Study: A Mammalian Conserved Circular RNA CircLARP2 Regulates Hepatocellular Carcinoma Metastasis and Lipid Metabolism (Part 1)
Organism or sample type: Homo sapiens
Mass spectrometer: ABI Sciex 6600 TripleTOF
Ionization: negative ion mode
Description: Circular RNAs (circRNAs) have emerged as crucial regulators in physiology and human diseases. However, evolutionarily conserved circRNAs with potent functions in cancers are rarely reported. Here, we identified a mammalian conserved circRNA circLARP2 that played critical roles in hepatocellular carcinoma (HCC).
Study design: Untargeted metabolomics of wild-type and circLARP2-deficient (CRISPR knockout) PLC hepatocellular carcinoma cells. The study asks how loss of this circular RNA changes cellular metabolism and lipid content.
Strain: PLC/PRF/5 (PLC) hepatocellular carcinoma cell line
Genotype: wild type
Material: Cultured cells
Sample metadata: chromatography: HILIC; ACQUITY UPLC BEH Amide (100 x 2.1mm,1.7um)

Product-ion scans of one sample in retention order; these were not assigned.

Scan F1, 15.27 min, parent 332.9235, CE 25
112.9849/1.000
156.0284/0.037
174.9569/0.050
180.9739/0.110
196.8879/0.055
215.1874/0.068
265.1502/0.200

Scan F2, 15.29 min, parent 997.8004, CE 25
78.9583/0.168
93.9665/0.139
112.9851/0.300
168.0430/0.486
216.2306/0.191
267.2340/0.242
281.2511/0.489
655.5266/0.389
669.5427/0.212
937.7776/1.000

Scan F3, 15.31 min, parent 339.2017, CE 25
91.9131/0.025
92.0075/0.024
98.0590/0.028
112.9844/0.037
134.9761/0.050
158.9280/0.039
186.9280/0.048
202.9650/0.049
203.9362/0.057
339.2008/1.000

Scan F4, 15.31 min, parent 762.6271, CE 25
112.9848/1.000
215.7514/0.136
253.2179/0.183
255.2325/0.326
541.9608/0.170
702.5422/0.234

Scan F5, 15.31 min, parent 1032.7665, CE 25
122.0542/0.079
255.2350/0.120
281.2499/1.000
324.3815/0.079
513.6256/0.086
964.7840/0.519

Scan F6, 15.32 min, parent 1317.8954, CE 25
78.9580/0.261
152.9960/0.406
199.1701/0.111
215.9924/0.099
227.2021/0.211
253.2181/1.000
389.2093/0.307
407.2231/0.130
617.4187/0.126
1317.8870/0.153

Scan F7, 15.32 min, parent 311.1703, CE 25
146.9608/0.082
174.9559/1.000
242.9439/0.035
311.1693/0.203

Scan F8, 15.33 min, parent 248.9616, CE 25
112.9849/1.000
180.9106/0.037
180.9736/0.021

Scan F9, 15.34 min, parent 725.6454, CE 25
281.2492/0.902
349.1205/0.804
442.8839/0.806
715.4078/1.000

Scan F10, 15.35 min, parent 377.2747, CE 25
104.9530/1.000
112.9848/0.248
129.0048/0.141
157.0122/0.162
164.9650/0.125
165.1548/0.178
217.8284/0.132
240.9663/0.161
313.0364/0.123

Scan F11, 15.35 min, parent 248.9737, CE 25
112.9849/1.000
180.9098/0.037
248.9740/0.706

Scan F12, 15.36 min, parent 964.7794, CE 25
112.9848/0.030
253.2168/0.027
255.2331/0.071
279.2335/0.068
281.2496/1.000
375.2316/0.033
606.6430/0.026
682.5165/0.033
700.5182/0.051
964.7808/0.404

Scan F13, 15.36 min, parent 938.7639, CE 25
152.0837/0.063
253.2176/0.141
255.2346/0.202
267.2339/0.103
281.2493/1.000
343.8311/0.065
375.2321/0.066
564.2730/0.074
674.5065/0.078
938.7629/0.453

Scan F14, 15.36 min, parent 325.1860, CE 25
88.9798/0.022
102.9558/0.026
104.9529/0.046
146.9602/0.058
174.9553/0.025
189.0082/0.266
214.1979/0.048
294.2797/0.020
325.1848/1.000

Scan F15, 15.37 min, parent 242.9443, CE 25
146.9608/0.250
174.9559/1.000

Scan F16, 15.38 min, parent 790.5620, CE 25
126.9044/1.000
255.2337/0.145
267.2339/0.061
281.2500/0.188
283.2652/0.064
303.2326/0.061
411.0721/0.048
655.4117/0.054
730.5755/0.155

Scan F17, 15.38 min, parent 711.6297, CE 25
93.0585/0.497
112.9855/0.481
218.8964/0.698
228.2478/0.546
318.8944/0.667
473.1899/0.569
534.8794/0.537
665.6586/1.000

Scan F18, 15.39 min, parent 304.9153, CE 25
146.9608/0.166
174.9559/1.000
304.9156/0.028

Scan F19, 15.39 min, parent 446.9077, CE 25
174.9559/1.000
242.9437/0.461
288.4817/0.031

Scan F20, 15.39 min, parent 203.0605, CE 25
114.9382/0.100
115.9204/0.022
118.9656/0.088
156.9993/0.049
158.9976/0.049
160.8925/0.045
161.0130/1.000
203.0605/0.273

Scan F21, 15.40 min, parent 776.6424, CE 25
92.0198/0.046
112.9849/1.000
126.9048/0.116
227.2020/0.045
253.2175/0.278
255.2339/0.195
262.1855/0.044
281.2502/0.064
668.2861/0.050
716.5309/0.158

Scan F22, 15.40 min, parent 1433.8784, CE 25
134.9835/0.073
152.9959/0.177
253.2175/1.000
317.9760/0.088
389.2128/0.178
389.3811/0.079
747.5405/0.087
801.4019/0.169
1365.8667/0.311

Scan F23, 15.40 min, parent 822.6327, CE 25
100.9332/0.185
115.9202/1.000
158.9757/0.833
263.0813/0.105
406.6689/0.097
574.8613/0.104
586.1192/0.118

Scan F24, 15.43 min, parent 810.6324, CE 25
100.9332/0.227
115.9201/1.000
125.1516/0.116
158.9753/0.943
215.1894/0.150
216.1839/0.101
281.2172/0.106
281.2500/0.448

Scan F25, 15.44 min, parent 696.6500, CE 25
239.2388/0.026
300.2912/0.026
301.9021/0.024
349.3474/0.026
367.3599/0.031
392.3906/0.138
602.6285/0.048
618.6198/0.051
650.6485/1.000

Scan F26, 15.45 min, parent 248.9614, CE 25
112.9849/1.000
180.9100/0.033
180.9732/0.026

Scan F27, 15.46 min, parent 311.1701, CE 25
146.9607/0.083
174.9559/1.000
223.0406/0.020
242.9438/0.040
311.1693/0.209

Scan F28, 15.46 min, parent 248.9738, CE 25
112.9849/1.000
180.9109/0.037
180.9734/0.027
248.9740/0.886

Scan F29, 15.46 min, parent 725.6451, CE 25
214.4334/0.634
214.4523/1.000
275.1853/0.656
301.9451/0.814
603.6265/0.741

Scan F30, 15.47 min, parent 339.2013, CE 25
112.9851/0.037
134.9766/0.042
148.9536/0.035
158.9274/0.031
190.9291/0.031
202.9645/0.061
217.8199/0.034
289.7114/0.034
317.7833/0.039
339.2011/1.000

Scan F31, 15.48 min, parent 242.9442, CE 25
146.9607/0.254
174.9559/1.000

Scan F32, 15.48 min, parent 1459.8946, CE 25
152.9955/0.180
253.2184/1.000
279.2346/0.376
389.2111/0.218
500.8637/0.100
801.4163/0.210
827.4264/0.251
1391.9121/0.522
1445.3451/0.113

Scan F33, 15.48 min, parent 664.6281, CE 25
80.9084/0.721
244.1109/0.758
399.7840/1.000
502.9160/0.896
579.5364/0.983

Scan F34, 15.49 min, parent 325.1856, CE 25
104.9529/0.037
126.9047/0.027
146.9605/0.050
174.9556/0.029
189.0083/0.248
256.8637/0.024
260.0622/0.021
279.8573/0.034
325.1850/1.000

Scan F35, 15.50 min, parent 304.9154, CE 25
146.9606/0.186
174.9559/1.000
304.9151/0.033

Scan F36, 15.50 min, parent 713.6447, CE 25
174.8713/0.988
257.1507/0.927
426.7152/0.972
542.9792/1.000
658.0879/0.946

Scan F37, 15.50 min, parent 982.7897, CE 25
92.0681/0.069
216.2576/0.073
253.2174/0.088
255.2343/0.114
281.2502/1.000
283.2656/0.276
359.9302/0.070
530.5742/0.071
982.7866/0.364

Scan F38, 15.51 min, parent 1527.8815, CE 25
152.9958/0.382
253.2168/1.000
279.2339/0.353
591.7934/0.206
801.3956/0.212
827.4274/0.320
1391.9030/0.659

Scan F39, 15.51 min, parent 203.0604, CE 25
114.9381/0.106
115.9205/0.020
118.9657/0.100
156.9989/0.071
158.9974/0.055
160.8928/0.067
161.0130/1.000
175.0657/0.023
201.0455/0.028
203.0604/0.268

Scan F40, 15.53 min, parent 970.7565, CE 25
92.8674/0.100
112.9853/0.315
281.2498/1.000
309.2820/0.124
335.2170/0.088
393.3763/0.117
421.4059/0.507
431.4377/0.102
515.3584/0.106
910.7404/0.571

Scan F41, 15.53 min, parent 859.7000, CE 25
78.9581/0.068
168.0427/0.187
216.1524/0.054
255.2316/0.062
643.9860/0.058
799.6729/1.000

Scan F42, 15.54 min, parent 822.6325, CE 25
100.9331/0.190
105.8577/0.097
115.9199/1.000
152.9606/0.113
153.0297/0.092
158.9750/0.702
529.2444/0.116
628.6516/0.107

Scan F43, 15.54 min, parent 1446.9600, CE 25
78.9584/0.560
152.9952/0.978
253.2189/0.544
279.2330/1.000
280.2377/0.270
303.2355/0.293
389.2133/0.218
415.2280/0.440
447.3524/0.185
650.1797/0.188

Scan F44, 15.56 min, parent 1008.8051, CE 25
112.9850/0.245
265.2482/0.071
281.2497/1.000
283.2656/0.207
352.7614/0.067
465.2487/0.068
490.5670/0.074
1008.8014/0.337

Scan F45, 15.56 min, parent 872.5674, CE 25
112.9846/1.000
188.0578/0.185
204.0861/0.151
217.2005/0.174
281.2498/0.507
296.9607/0.201
622.9999/0.175
785.6158/0.195
812.6758/0.267

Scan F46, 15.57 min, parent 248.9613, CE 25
112.9849/1.000
180.9102/0.034
180.9726/0.025

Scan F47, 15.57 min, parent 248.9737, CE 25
112.9849/1.000
180.9098/0.029
180.9729/0.023
248.9740/0.764

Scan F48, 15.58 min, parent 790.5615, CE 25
126.9044/1.000
255.2334/0.242
281.2494/0.185
338.8972/0.059
552.6982/0.058
730.5674/0.092

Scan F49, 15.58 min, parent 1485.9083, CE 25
78.1010/0.181
152.9958/0.314
215.9813/0.403
253.2170/1.000
279.2339/0.994
389.2099/0.207
647.6276/0.163
689.9752/0.182
827.4193/0.279
1417.9248/0.513

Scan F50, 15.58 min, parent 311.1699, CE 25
146.9608/0.087
174.9559/1.000
242.9436/0.038
311.1691/0.241

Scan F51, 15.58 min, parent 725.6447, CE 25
234.1946/0.808
281.2512/1.000
305.7544/0.895
337.8216/0.685
470.3376/0.801
528.0455/0.868

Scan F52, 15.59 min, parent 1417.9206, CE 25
78.9582/0.101
152.9957/0.312
215.0582/0.104
253.2181/1.000
279.2338/0.911
389.2111/0.156
415.2263/0.174
801.4179/0.109
827.4243/0.237
1417.9204/0.504

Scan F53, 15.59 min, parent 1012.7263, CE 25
78.9584/0.102
112.9850/0.890
168.0430/0.385
281.2494/0.592
282.2531/0.183
301.9465/0.145
668.5352/0.085
669.5405/0.257
670.5391/0.568
952.7981/1.000

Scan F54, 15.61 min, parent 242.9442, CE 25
146.9608/0.248
174.9559/1.000

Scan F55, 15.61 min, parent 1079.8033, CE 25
112.9849/1.000
146.8305/0.038
215.7801/0.088
250.2667/0.048
252.1055/0.043
282.1321/0.042
306.2343/0.050
519.1817/0.048
599.1694/0.055

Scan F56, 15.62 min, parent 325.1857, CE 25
104.9531/0.031
106.9799/0.020
111.0499/0.018
112.9855/0.019
129.9747/0.026
146.9606/0.032
189.0083/0.209
301.9587/0.032
325.1852/1.000

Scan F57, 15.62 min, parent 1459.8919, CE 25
152.9941/0.294
217.8225/0.306
253.2180/1.000
260.2642/0.253
279.2351/0.447
723.9313/0.265
934.9417/0.292
1091.1997/0.287
1367.5809/0.302
1391.8958/0.536

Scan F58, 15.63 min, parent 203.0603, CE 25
114.9382/0.118
115.9201/0.023
118.9660/0.097
156.9993/0.068
158.9974/0.049
160.8922/0.060
161.0129/1.000
201.0449/0.024
203.0605/0.272

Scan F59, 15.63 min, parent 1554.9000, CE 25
177.1039/0.414
208.3637/0.467
216.2744/0.700
216.9023/0.419
253.2171/1.000
279.2341/0.646
724.1750/0.458
1121.3297/0.452
1337.7871/0.612
1418.8911/0.601

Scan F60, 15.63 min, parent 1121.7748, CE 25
76.0036/0.072
88.0069/0.068
112.9849/1.000
180.9723/0.102
244.1060/0.088
363.1440/0.085
445.3029/0.083
476.1850/0.080
720.7257/0.072

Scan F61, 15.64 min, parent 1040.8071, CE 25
153.9911/0.117
281.2491/1.000
282.2536/0.522
313.0963/0.133
327.2347/0.518
504.0038/0.134
1040.8044/0.557

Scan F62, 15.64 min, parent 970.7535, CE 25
112.9847/0.133
281.2488/1.000
281.2773/0.101
286.0258/0.083
293.8453/0.085
421.4087/0.330
466.7906/0.079
527.0914/0.082
527.1926/0.096
910.7317/0.332

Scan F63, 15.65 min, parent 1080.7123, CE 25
112.9849/1.000
180.9720/0.035
229.1070/0.027
249.9150/0.034
404.7512/0.031
742.2738/0.031
1014.6913/0.037

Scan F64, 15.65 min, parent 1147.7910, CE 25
112.9849/1.000
121.1161/0.055
180.9734/0.096
281.2512/0.087
580.5662/0.070

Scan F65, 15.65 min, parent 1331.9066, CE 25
78.9584/0.253
152.9954/0.467
215.2325/0.359
227.2010/0.218
253.2184/1.000
267.2347/0.334
389.2116/0.316
876.7242/0.168
957.6193/0.181
1207.0414/0.145

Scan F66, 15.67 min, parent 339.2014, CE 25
114.9375/0.049
173.9644/0.029
203.9373/0.051
242.8305/0.031
339.2010/1.000

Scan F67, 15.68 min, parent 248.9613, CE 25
112.9849/1.000
180.9104/0.033
180.9733/0.024

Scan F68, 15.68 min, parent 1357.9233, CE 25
78.9581/0.237
152.9956/0.356
253.2181/1.000
267.2341/0.263
389.2115/0.309
403.2273/0.067
407.2208/0.125
643.4363/0.161
657.4485/0.140
1357.9167/0.111

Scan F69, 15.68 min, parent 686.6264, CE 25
295.4565/0.947
389.6498/1.000
617.0509/0.980

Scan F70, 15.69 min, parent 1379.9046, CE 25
152.9954/0.152
253.2181/1.000
267.2350/0.272
382.1273/0.075
389.2115/0.238
577.0739/0.091
801.4040/0.164
815.4269/0.202
1136.1879/0.092
1379.9052/0.436

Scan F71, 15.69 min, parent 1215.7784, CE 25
109.1333/0.077
112.9850/1.000
180.9730/0.123
301.9044/0.192
389.7263/0.078
402.9017/0.082
936.4891/0.091

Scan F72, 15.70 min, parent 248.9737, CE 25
112.9849/1.000
180.9109/0.029
248.9739/0.898

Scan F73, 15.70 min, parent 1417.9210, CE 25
152.9956/0.369
215.0608/0.146
253.2181/1.000
279.2339/0.648
281.2495/0.090
301.9430/0.094
389.2135/0.182
415.2297/0.103
801.4138/0.123
827.4276/0.222

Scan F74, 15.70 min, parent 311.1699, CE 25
146.9608/0.089
174.9559/1.000
242.9437/0.031
311.1695/0.240

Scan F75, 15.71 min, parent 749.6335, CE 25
145.2448/0.717
201.5042/0.682
251.4020/0.607
437.4619/0.602
689.5671/1.000

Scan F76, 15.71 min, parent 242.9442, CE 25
146.9608/0.264
174.9559/1.000

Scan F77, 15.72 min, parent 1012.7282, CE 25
78.9583/0.107
112.9848/0.495
168.0428/0.339
281.2494/0.368
282.2540/0.140
283.2651/0.197
668.5251/0.180
669.5342/0.150
670.5421/0.345
952.7963/1.000

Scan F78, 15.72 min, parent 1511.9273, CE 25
152.9948/0.343
253.2178/0.748
279.2345/1.000
301.9490/0.524
379.0962/0.240
423.6178/0.273
496.2025/0.274
772.6962/0.299
772.8459/0.284
1443.9382/0.632

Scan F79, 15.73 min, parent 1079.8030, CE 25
88.9893/0.040
112.9849/1.000
214.2212/0.051
215.7810/0.064
408.0735/0.041
418.9695/0.043
609.3796/0.043
709.6034/0.041
727.6766/0.047

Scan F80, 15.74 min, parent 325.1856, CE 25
104.9532/0.035
144.9033/0.026
146.9604/0.043
185.8947/0.021
189.0079/0.197
213.9911/0.025
214.0122/0.058
279.8564/0.025
325.1848/1.000

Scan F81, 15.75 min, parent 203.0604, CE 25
114.9381/0.111
115.9196/0.026
118.9655/0.094
156.9993/0.067
158.9975/0.051
160.8924/0.060
161.0129/1.000
203.0606/0.263

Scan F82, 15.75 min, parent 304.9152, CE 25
146.9608/0.159
174.9559/1.000
304.9152/0.032

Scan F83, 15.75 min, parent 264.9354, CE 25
96.9592/0.136
112.9850/1.000
117.1472/0.065

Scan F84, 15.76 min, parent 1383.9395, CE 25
78.9582/0.326
152.9955/0.641
253.2181/1.000
267.2339/0.417
279.2340/0.580
389.2111/0.313
415.2282/0.172
657.4551/0.137
669.4522/0.174
1383.9326/0.140

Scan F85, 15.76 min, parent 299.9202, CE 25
77.9515/0.107
99.9246/0.096
119.9102/0.100
183.9135/0.229
187.9423/1.000
215.1316/0.162
215.1522/0.147
231.9318/0.384
282.0389/0.109

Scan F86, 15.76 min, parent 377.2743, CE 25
84.9962/0.241
104.9534/1.000
112.9851/0.269
193.9829/0.244
217.8278/0.307
309.1707/0.307

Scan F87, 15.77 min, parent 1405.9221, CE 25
78.9582/0.119
152.9954/0.270
253.2182/1.000
267.2350/0.525
279.2347/0.484
389.2106/0.128
815.4310/0.143
827.4287/0.138
1114.0444/0.109
1405.9268/0.489

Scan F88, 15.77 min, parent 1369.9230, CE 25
78.9582/0.273
152.9955/0.555
253.1895/0.081
253.2184/1.000
279.2336/0.290
389.2135/0.247
407.2210/0.110
643.4423/0.137
669.4545/0.146
1369.9199/0.136

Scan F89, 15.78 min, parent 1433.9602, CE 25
78.9580/0.378
152.9954/0.843
250.9848/0.281
253.2174/0.972
267.2344/0.526
279.2328/1.000
389.2073/0.308
420.4621/0.288
458.9155/0.283
558.9000/0.289

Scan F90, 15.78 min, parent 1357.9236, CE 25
78.9581/0.294
152.9955/0.456
253.2179/1.000
267.2332/0.335
279.2345/0.133
389.2122/0.318
403.2294/0.116
643.4354/0.142
657.4542/0.158
1357.9294/0.123

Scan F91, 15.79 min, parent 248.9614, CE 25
112.9849/1.000
180.9099/0.028
180.9724/0.021

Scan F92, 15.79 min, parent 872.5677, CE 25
112.9849/1.000
267.2806/0.139
281.2511/0.216
357.2336/0.155
393.3679/0.170
516.1456/0.150
554.5287/0.151

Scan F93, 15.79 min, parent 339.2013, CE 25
134.9761/0.027
148.8329/0.027
149.8559/0.028
158.9276/0.034
202.9657/0.045
203.9368/0.039
339.2009/1.000

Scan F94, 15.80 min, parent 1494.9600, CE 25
152.9956/0.469
233.1265/0.366
253.2170/0.784
272.8336/0.322
279.2340/1.000
281.2503/0.593
383.1562/0.314
467.9912/0.338
492.8038/0.306
1494.9611/0.476

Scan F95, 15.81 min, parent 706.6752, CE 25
77.0187/0.782
138.2137/0.845
337.5021/1.000

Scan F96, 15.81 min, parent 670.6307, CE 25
116.2888/0.542
164.7172/0.511
301.9453/1.000
389.1478/0.511

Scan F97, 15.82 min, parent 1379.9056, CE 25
253.2173/1.000
267.2332/0.321
840.3815/0.265
1379.8977/0.523

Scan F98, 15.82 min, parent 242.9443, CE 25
146.9608/0.248
174.9559/1.000

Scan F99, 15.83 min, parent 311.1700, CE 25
146.9608/0.092
174.9559/1.000
242.9429/0.035
311.1691/0.246

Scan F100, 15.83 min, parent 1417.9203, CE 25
152.9955/0.373
253.2189/1.000
279.2342/0.583
717.3588/0.232
941.7637/0.215
1379.6794/0.237
1417.9202/0.406
